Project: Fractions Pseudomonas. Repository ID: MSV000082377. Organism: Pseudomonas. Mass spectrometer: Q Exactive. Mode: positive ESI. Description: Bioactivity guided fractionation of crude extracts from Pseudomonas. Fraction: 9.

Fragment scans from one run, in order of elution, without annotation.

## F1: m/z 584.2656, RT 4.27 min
strong (>30%): 437.2102
medium (5-30%): 130.0497 264.1054 278.1197 281.1071 334.1831 352.1947 381.1492 409.2158 509.2310
weak (<5%): 181.0683 252.1052

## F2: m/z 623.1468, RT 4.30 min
strong (>30%): 367.0362
medium (5-30%): 100.0215 239.1066 263.0429 349.0252 577.1415 587.1229 605.1356
weak (<5%): 197.0964 289.0580 303.0201 321.0310 488.1098

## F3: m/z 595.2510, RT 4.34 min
strong (>30%): 273.1846
medium (5-30%): 121.0284 138.0548 203.1066 290.2109 305.1565
weak (<5%): 168.0146

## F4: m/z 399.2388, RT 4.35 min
strong (>30%): 134.0269 296.1753
medium (5-30%): 88.0214 88.0393 135.0308 155.0160 156.0194 169.0322 211.0783 212.0817 239.1096 240.1130 295.1720 399.2368
weak (<5%): 170.0347

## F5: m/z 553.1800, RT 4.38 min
strong (>30%): 418.1446
medium (5-30%): 158.0247 396.1628

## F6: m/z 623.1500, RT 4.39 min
strong (>30%): 367.0359 605.1341
medium (5-30%): 100.0215 263.0422 289.0579 349.0243 577.1422

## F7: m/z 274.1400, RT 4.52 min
strong (>30%): 256.1330
medium (5-30%): 172.0755 186.0912 196.1117 210.1276 214.1225 228.1382 238.1225
weak (<5%): 144.0807 186.1276 195.1040

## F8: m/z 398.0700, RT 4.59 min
strong (>30%): 178.0320 180.0476 219.0320 263.2003 398.0723
medium (5-30%): 137.0056 179.0399 245.0475
weak (<5%): 120.0445 167.1063

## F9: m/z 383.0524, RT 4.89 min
strong (>30%): 234.0041 261.9988 383.0518
medium (5-30%): 122.0599

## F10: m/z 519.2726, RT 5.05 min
strong (>30%): 195.0026 519.2704
medium (5-30%): 325.2736
weak (<5%): 112.8980 121.8315 174.9005

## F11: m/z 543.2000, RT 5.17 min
strong (>30%): 219.1743 543.1958
medium (5-30%): 203.1430

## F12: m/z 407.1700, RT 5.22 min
strong (>30%): 389.1541 407.1656
medium (5-30%): 250.0055 263.0132 361.0876 375.1020
weak (<5%): 379.0950

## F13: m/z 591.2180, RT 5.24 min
strong (>30%): 146.0269 189.0692 309.0882
medium (5-30%): 121.0290 134.0266 172.0427 174.0548 176.0700 208.0421 319.1904
weak (<5%): 273.1829

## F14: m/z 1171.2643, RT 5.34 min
strong (>30%): 343.0056 494.0932 533.1425 577.1306
medium (5-30%): 313.9778 438.0302
weak (<5%): 324.9947 327.0257

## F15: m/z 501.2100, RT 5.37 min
strong (>30%): 501.2059
medium (5-30%): 250.0051 263.0136 347.1078 465.2298
weak (<5%): 78.0580 97.1163 132.0210 138.0004 146.1006 255.0685 263.0391 276.0191 283.0926 367.1199 387.3109 402.0860 451.8291

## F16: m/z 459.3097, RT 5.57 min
strong (>30%): 357.2410 399.2911 459.3055
medium (5-30%): 97.0650 98.9854 186.9776 190.0313 194.0249 206.0260 273.1830 278.8097 315.1960 329.2128 399.2520 417.2603 427.1956
weak (<5%): 89.0608

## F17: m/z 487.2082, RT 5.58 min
strong (>30%): 175.0864 190.0318 221.0742
medium (5-30%): 187.0861

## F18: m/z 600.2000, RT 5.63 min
strong (>30%): 396.1623
medium (5-30%): 190.0318 201.0906 244.1454
weak (<5%): 137.0053 277.1249

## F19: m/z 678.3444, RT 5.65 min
strong (>30%): 396.1620 678.3451
medium (5-30%): 137.0053 190.0326 244.1463 314.1202 397.3080 426.2087 457.3293 574.3328 616.3423
weak (<5%): 89.0595 131.0861 141.8927 178.0315 201.0911 368.1312 384.1972 408.1981 455.3261 492.2523 533.0988

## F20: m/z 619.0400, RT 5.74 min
strong (>30%): 441.0091 455.9788 499.0202 601.0307 619.0424
medium (5-30%): 190.0320 398.3143 412.0055 425.0169 426.0193 430.0653 438.0223 440.0027 440.9521 465.0335
weak (<5%): 215.0467 424.0041 446.0156 453.0342 472.0045

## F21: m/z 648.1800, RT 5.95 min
strong (>30%): 648.1844
medium (5-30%): 412.0070 438.0215 494.0811 542.1293 594.1989 612.2088
weak (<5%): 167.1066 378.0453 424.0072 425.0157 430.0765 451.0301 630.1751
